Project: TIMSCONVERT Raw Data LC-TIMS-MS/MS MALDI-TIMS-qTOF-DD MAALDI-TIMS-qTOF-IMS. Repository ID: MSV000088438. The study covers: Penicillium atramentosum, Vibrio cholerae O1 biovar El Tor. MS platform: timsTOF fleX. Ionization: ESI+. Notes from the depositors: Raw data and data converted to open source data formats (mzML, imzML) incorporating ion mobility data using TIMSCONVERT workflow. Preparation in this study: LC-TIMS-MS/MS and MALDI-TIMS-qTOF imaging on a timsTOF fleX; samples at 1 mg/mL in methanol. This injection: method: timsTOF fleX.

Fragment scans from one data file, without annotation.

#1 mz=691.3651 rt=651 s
133.0925 9
230.1526 13
307.2131 11
338.2269 11
354.8465 31
359.2238 10
367.2350 10
369.2394 9
402.2741 25
421.1589 13
431.0393 38
485.3329 18
521.2576 15
591.4386 13
691.3601 22
691.3643 36
691.3685 100
691.3726 34

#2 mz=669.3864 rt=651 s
137.0965 11
286.2853 8
519.3184 11
519.3436 2
523.2511 11
525.3787 7
578.3530 10
580.3613 13
589.4304 79
589.4342 100
589.4419 20
590.4321 52
590.4360 53
591.4348 7
591.4386 12
653.3991 5
667.3849 8
667.4012 6

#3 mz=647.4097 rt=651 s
133.0870 21
173.0998 15
339.1692 17
411.2393 24
425.1801 27
517.3073 22
557.3228 15
567.4372 34
567.4522 45
588.3528 15
589.3536 18
603.3424 18
612.4282 15
629.3954 15
647.4063 24
647.4103 55
647.4144 100
647.4184 29

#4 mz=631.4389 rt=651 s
97.0664 1
129.1029 1
163.1145 1
169.0857 1
230.1502 1
410.1824 1
452.2252 1
484.2543 1
484.2578 3
558.3230 2
613.3554 1
615.3804 2
615.4392 1
615.4745 1
629.4985 1
631.4387 100
631.4427 73
631.4467 20

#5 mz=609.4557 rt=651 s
123.1175 3
126.1022 3
133.0870 8
133.0888 11
177.1126 5
221.1398 3
283.2613 15
283.2639 36
283.2666 100
283.2692 36
284.2675 12
284.2701 24
284.2728 8
415.3417 3
609.4518 4
609.4557 18
609.4597 21
609.4636 12

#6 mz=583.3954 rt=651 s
133.0888 12
170.1003 8
214.0906 13
283.2692 61
284.2648 12
284.2701 11
288.0876 8
362.1590 20
436.2221 8
436.2353 32
437.2360 25
492.2961 100
492.3031 36
493.2993 27
565.4288 32
565.4363 34
566.3724 13
566.4363 36

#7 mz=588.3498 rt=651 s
111.0443 2
135.0816 2
136.0826 2
151.0763 2
185.0805 2
221.0834 2
283.2639 2
283.2772 2
397.2221 2
397.2284 4
423.2468 2
455.3458 2
464.2745 2
553.3344 2
569.3699 2
588.3489 17
588.3528 100
588.3566 47

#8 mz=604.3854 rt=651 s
101.0963 23
103.0793 29
133.0870 22
177.1253 31
177.1274 37
177.1295 54
177.1316 86
178.1341 22
205.1453 31
263.1651 33
263.1677 100
476.2374 22
531.2958 30
531.2994 31
604.3792 44
604.3831 84
604.3870 60
604.3909 76

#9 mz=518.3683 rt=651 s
121.1041 25
163.1125 33
163.1145 100
163.1186 34
191.1097 27
293.1738 35
326.2079 29
367.2440 24
367.2471 35
367.2501 31
367.2531 31
367.2562 21
399.2782 48
427.2681 57
427.2713 86
427.2746 100
427.2779 23
469.3242 27

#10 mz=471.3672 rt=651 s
107.0509 19
110.9761 18
121.1023 26
163.0762 17
173.1185 7
195.1262 18
225.1149 18
267.0890 24
283.1150 13
369.2303 19
371.2980 21
391.3449 35
391.3481 6
455.3525 7
471.3633 45
471.3668 100
471.3702 45
471.3736 70

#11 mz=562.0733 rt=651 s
101.0963 39
101.0994 100
102.0998 46
171.1200 42
179.1204 42
189.1486 47
190.1562 60
191.1316 52
193.1336 45
205.1408 58
237.1624 39
257.1980 40
302.2093 41
307.7313 47
308.2360 49
380.2735 46
395.7841 56
483.8614 67

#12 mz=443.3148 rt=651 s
99.1183 17
107.0248 63
109.0236 27
133.0870 30
151.0529 33
153.0503 31
195.0777 23
195.0821 55
257.1169 67
257.2513 74
258.1188 20
258.2560 17
259.1150 43
425.3039 100
426.3083 67
427.2975 17
427.3040 79
428.3107 15

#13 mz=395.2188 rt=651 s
98.9610 13
98.9642 16
98.9752 10
116.9731 9
126.9697 23
131.0024 15
157.0189 8
170.9960 11
170.9980 21
313.1635 16
313.1663 14
313.1691 100
313.1719 58
314.1738 11
315.1606 9
315.1662 20
354.1859 7
354.1978 11

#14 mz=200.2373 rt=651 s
116.1423 2
116.1457 5
116.1474 1
200.2386 20
200.2408 100

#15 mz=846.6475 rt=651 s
104.0813 12
115.1142 100
115.1176 20
117.0911 10
117.0928 31
133.0870 12
238.1173 19
266.1498 9
350.2622 11
435.4996 17
441.2699 11
766.5417 13
770.4012 11
846.6373 13
846.6420 23
846.6465 42
846.6511 78
846.6558 64

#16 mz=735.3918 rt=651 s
102.0694 3
125.0980 3
177.1337 3
223.1583 5
243.1228 3
261.1489 4
268.1360 1
290.1620 6
306.2362 2
367.2440 1
636.4561 2
647.4385 3
655.4973 1
662.4584 2
735.3898 26
735.3940 25
735.3983 100
735.4026 26

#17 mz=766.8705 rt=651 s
101.0597 71
101.0613 43
101.0947 37
101.0963 38
101.0979 97
103.0761 94
103.0777 92
117.0911 54
129.0939 53
133.0870 45
133.0888 37
145.1245 66
145.1264 100
189.1508 32
191.1294 40
300.7222 47
405.2907 30
765.2648 30

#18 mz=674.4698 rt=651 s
101.0597 26
101.0613 57
101.0963 70
116.0861 32
133.0888 100
145.1245 48
226.1736 26
233.1784 30
263.7063 26
271.7032 39
336.7522 33
337.2599 44
375.7662 31
401.7577 42
419.2574 26
429.3186 27
523.3560 35
541.1686 30

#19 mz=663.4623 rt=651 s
101.0963 58
101.0979 57
103.0777 100
133.0852 65
133.0888 58
145.1226 57
145.1245 40
146.1256 46
288.1895 38
307.7147 37
382.2729 37
395.9570 38
418.9404 36
427.0819 54
436.3145 37
447.0314 38
464.3120 40
569.3586 56

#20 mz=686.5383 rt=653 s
117.0928 14
133.0907 13
181.0927 13
265.1633 10
465.1841 7
477.2898 12
481.2024 6
484.2091 6
519.3004 8
539.2917 7
596.3140 12
598.3378 8
612.3500 9
669.4195 6
670.5116 9
671.3998 7
686.5403 100
686.5445 42

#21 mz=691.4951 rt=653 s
110.0342 28
133.0870 24
133.0907 31
141.1655 28
215.1324 29
324.1562 24
329.3149 20
399.2024 27
570.3734 26
599.3432 21
611.4705 30
611.4783 100
611.4822 40
612.4791 35
658.3649 42
689.4750 26
691.4973 21
691.5014 41

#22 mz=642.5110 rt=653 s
99.1199 12
133.0852 40
133.0888 10
133.0907 9
207.1260 10
313.2838 10
429.2335 10
436.1693 11
466.2549 9
543.4428 8
569.3322 16
625.4885 18
625.4924 27
625.4964 19
642.5022 16
642.5102 100
642.5142 77
642.5182 47

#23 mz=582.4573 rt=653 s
133.0888 10
283.2639 69
283.2666 47
283.2692 21
284.2675 12
284.2701 10
436.2353 15
492.2961 10
492.2996 28
492.3065 8
565.4288 20
565.4326 88
566.4326 10
566.4363 20
566.4401 11
582.4570 96
582.4609 100
582.4647 15

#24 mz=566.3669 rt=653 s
283.2639 16
283.2666 100
283.2692 54
284.2675 39
306.0979 23
306.1007 26
306.1035 16
362.1590 32
362.1620 62
362.1650 40
363.1672 17
380.1749 17
436.2320 16
436.2386 31
436.2419 19
492.2961 15
492.2996 19
493.2993 16

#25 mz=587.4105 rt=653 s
131.0512 1
193.0919 1
199.1020 1
360.2639 1
407.2847 1
441.3264 1
494.3036 1
509.3482 1
511.3653 1
527.3547 1
527.3801 1
528.3640 1
568.4503 1
571.3740 1
571.4230 1
587.4102 15
587.4141 100
587.4179 88

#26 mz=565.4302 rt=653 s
95.0915 8
101.0597 11
133.0888 14
189.0921 8
283.2639 30
283.2666 100
283.2692 96
284.2701 44
284.2728 8
306.0979 9
362.1590 18
362.1650 24
436.2353 19
437.2327 10
492.2961 14
492.2996 21
492.3031 13
565.4363 12

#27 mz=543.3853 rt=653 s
283.2666 1
453.1969 1
521.4020 1
521.4056 1
538.4443 1
539.4275 1
543.3876 80
543.3912 100

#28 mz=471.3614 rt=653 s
102.0918 6
102.0934 6
117.9614 6
119.0883 9
134.8869 7
196.0832 6
201.1497 7
235.1129 8
307.2408 6
341.1569 6
341.1628 19
341.1657 6
355.2842 7
391.3481 8
441.2102 6
453.3618 9
471.3633 28
471.3668 100

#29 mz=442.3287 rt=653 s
107.0281 22
109.0253 10
113.1357 8
133.0888 9
151.0549 30
153.0522 13
169.1988 13
195.0799 26
213.2221 26
257.1169 100
257.2487 24
258.1214 10
259.1125 21
425.2974 15
425.3039 97
426.3115 15
427.3040 32
442.3295 52

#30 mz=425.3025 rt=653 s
95.0899 63
123.1210 100
135.1183 97
151.0627 48
153.0522 47
159.1189 49
171.0621 50
171.1179 88
180.0989 57
257.1220 62
285.1874 11
285.1928 49
307.2131 53
389.2875 52
399.3287 53
408.3442 61
409.3156 30
409.3187 30

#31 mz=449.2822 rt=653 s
105.0720 4
367.1926 2
369.2941 8
447.2854 5
449.2829 100

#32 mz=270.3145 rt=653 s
186.2260 2
270.3140 16
270.3166 100

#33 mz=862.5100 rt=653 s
101.0581 57
145.1226 77
146.0932 43
147.1053 73
158.0920 42
169.0898 43
193.0875 56
453.0556 75
505.6601 65
575.0590 54
682.1831 92
765.5314 100
766.5374 63
766.5461 72
829.6097 60
837.4707 47
841.5503 52
846.4994 87

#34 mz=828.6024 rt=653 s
97.1038 9
101.0963 8
115.1074 9
133.0870 29
133.0888 21
133.0907 13
134.0898 8
173.1581 14
231.1967 9
289.2394 10
405.3226 10
760.5813 8
760.6074 7
828.5950 17
828.5995 36
828.6041 35
828.6086 100
828.6132 51

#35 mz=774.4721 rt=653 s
133.0888 34
526.3427 34
569.2568 28
597.3293 33
677.4695 44
677.4777 32
677.4819 100
677.4860 43
677.4901 92
678.4776 25
678.4858 63
678.4899 86
680.5002 25
699.3943 28
728.5449 38
742.4474 27
757.5815 28
772.4728 67

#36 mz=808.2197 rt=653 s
101.0979 44
101.0994 26
103.0761 100
103.0777 34
133.0852 23
133.0870 50
133.0888 36
145.1226 34
145.1245 60
145.1264 48
145.1283 50
147.1034 89
191.1316 43
795.3334 27
806.2357 23
806.2447 20
806.5723 22
808.2157 66

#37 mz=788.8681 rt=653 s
101.0629 53
101.0963 87
101.0979 81
101.1010 51
103.0745 100
103.0777 86
129.0939 70
133.0870 74
133.0888 63
143.1060 56
144.0774 51
145.1264 56
189.1378 55
189.1530 91
219.1609 63
353.9183 58
786.7864 60
788.8623 58

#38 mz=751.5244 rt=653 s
101.0613 37
101.0963 64
101.0979 97
101.0994 32
103.0761 88
103.0777 81
103.0793 33
117.0928 35
133.0870 66
133.0888 55
145.1245 100
145.1264 65
147.1034 63
307.2131 29
307.7313 35
335.2459 32
392.9377 33
449.3297 31

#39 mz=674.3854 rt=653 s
111.1209 61
133.0888 38
283.2692 65
311.1142 29
319.1257 60
391.1605 100
411.1880 46
419.2445 14
526.3101 67
595.3843 25
597.4066 11
612.4047 57
613.3906 52
651.2116 12
672.5222 26
672.5305 60
674.3840 61
674.3923 51

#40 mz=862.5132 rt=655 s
102.0694 19
103.0745 25
103.0761 20
105.0703 20
149.0919 26
159.1030 19
173.0977 22
620.4202 19
624.0626 31
765.5314 42
765.5358 47
765.5402 100
765.5446 67
765.5490 28
766.5199 24
766.5330 34
766.5374 49
845.4974 21

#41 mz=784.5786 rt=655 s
95.0899 13
121.1023 9
133.0870 50
133.0888 80
177.1063 13
233.1060 12
275.1708 20
309.2773 11
309.2801 28
767.5484 20
768.5645 11
770.5635 13
784.5673 23
784.5717 82
784.5762 44
784.5806 100
784.5850 100
784.5894 33

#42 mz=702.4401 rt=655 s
135.0650 24
509.2733 18
541.3414 18
551.3326 26
583.3460 28
611.3376 52
611.3415 100
611.3454 18
611.3493 33
613.3515 24
625.3896 21
653.3749 18
653.4031 23
685.4229 32
686.4120 23
700.5566 20
700.5692 21
702.4485 23

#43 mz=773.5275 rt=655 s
101.0963 42
101.0979 33
101.0994 38
103.0761 31
109.0748 32
117.0962 25
129.0939 58
131.1073 28
133.0870 52
133.0907 33
145.1245 40
145.1264 100
147.1053 32
288.1922 25
330.2389 27
770.7170 25
771.8800 33
773.5361 32

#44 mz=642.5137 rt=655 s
97.1038 18
99.1183 15
133.0852 11
133.0870 17
133.0907 11
381.1399 12
509.3162 15
567.3280 14
625.4845 34
625.4885 38
625.4924 36
625.4964 30
626.4967 13
627.4938 16
642.5102 20
642.5142 100
642.5182 36
642.5222 89

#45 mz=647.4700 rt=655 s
125.0945 16
161.1186 18
177.1189 17
228.1337 15
229.1971 13
329.3149 15
383.2097 14
435.2358 13
567.4409 17
567.4447 16
567.4485 45
567.4522 23
569.3699 16
588.3528 13
647.4667 30
647.4706 41
647.4747 100
647.4787 47

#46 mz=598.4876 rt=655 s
111.0477 17
117.0945 11
133.0888 17
165.0903 13
355.2633 12
427.2681 12
435.2325 13
465.2864 16
506.3142 11
581.4506 11
581.4583 13
581.4620 46
581.4659 13
581.4697 14
598.4847 49
598.4885 29
598.4924 100
598.4963 70

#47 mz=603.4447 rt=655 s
146.1104 13
175.1183 9
359.1700 8
441.3264 11
442.3295 11
470.3552 8
511.2867 12
511.3296 14
512.3019 9
524.3723 10
525.2955 10
527.3619 9
552.3461 10
553.3493 12
603.4395 19
603.4433 100
603.4472 38
603.4510 37

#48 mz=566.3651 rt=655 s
109.1012 21
200.0731 36
214.0906 29
283.2639 19
306.1007 44
306.1035 24
307.1024 25
362.1590 100
362.1620 77
362.1650 30
363.1702 34
363.1792 24
436.2353 22
437.2426 19
492.2996 31
492.3031 27
493.2958 30
493.2993 22

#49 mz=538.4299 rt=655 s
95.0884 7
109.1045 14
115.1108 8
283.2639 38
283.2666 100
283.2692 32
284.2648 7
284.2728 8
285.2702 7
521.4056 13
521.4092 42
521.4164 19
522.4092 7
522.4164 10
523.4210 9
538.4260 12
538.4296 21
538.4333 19

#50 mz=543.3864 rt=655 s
165.0558 1
379.2172 1
432.3231 1
453.2474 1
479.2043 1
524.3904 1
543.3876 88
543.3912 100

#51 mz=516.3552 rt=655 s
115.0396 17
125.0256 21
137.0613 25
149.0591 19
149.0610 50
149.0630 66
209.1208 17
223.0639 17
297.1403 19
327.2562 24
425.2485 44
425.2518 31
425.2550 100
425.2583 27
425.2616 32
427.2713 58
427.2746 66
427.2779 23

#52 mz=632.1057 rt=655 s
101.0979 77
101.0994 39
145.1188 37
145.1207 40
145.1226 38
145.1264 40
177.1126 38
190.1562 37
219.1609 41
265.1968 32
271.2163 32
301.8578 34
341.9221 29
343.7567 33
449.8022 30
470.6568 47
494.3423 32
632.1140 100

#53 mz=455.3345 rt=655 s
99.0475 2
133.0159 1
175.1141 2
198.2289 1
354.3168 2
361.2724 2
375.2242 1
375.6559 1
382.3224 2
419.3610 2
419.3901 2
439.2076 2
455.3323 33
455.3357 66
455.3390 100

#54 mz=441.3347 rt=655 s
105.0720 30
133.1052 23
145.1016 26
145.1035 33
147.1187 29
150.1396 34
173.1352 26
205.1159 29
205.1272 30
241.1556 32
284.1796 24
315.2419 35
317.2146 30
381.3003 27
381.3158 48
381.3188 100
382.3131 26
423.3248 23

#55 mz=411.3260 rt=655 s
145.1035 16
146.0683 8
147.0823 11
147.0842 8
148.0864 15
149.0996 12
157.1021 9
173.0957 15
173.0977 35
173.0998 17
174.1034 9
191.1075 41
191.1097 11
191.1119 58
393.3137 11
393.3169 16
411.3258 65
411.3290 100

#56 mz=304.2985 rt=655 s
304.0940 5
304.2373 6
304.2979 38
304.3007 51
304.3035 100
304.3062 31
304.3090 32
304.3200 36

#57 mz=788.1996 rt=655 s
101.0963 34
101.0979 76
103.0745 49
103.0761 33
103.0777 100
129.0921 41
133.0870 31
133.0888 27
145.1245 82
145.1264 32
146.1237 34
147.0957 37
147.1053 33
201.1318 25
203.1674 28
396.2746 29
474.3288 25
555.3771 34

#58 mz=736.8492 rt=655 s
101.0613 39
101.0963 56
103.0761 100
103.0777 30
117.0928 33
131.1091 36
133.0852 28
133.0870 30
133.0888 70
145.1226 45
145.1245 62
145.1264 50
147.1034 63
177.1147 27
314.7399 56
347.2521 27
361.9305 47
392.9409 29

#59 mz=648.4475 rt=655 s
101.0963 42
103.0745 71
103.0761 50
129.0921 77
133.0870 72
145.1245 100
189.1552 42
191.1272 56
249.1721 39
296.1958 88
312.9818 55
328.1946 52
387.2760 42
478.8274 42
505.3688 43
526.8540 48
547.1255 42
644.4343 43

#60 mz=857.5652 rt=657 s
111.1193 28
133.0888 22
133.0925 21
455.2817 26
471.3530 19
499.3194 25
518.8539 19
624.2916 21
625.4332 24
669.3500 27
752.3667 25
760.5638 35
760.5769 100
760.5813 41
760.5987 18
761.5796 58
806.4780 31
855.5997 23
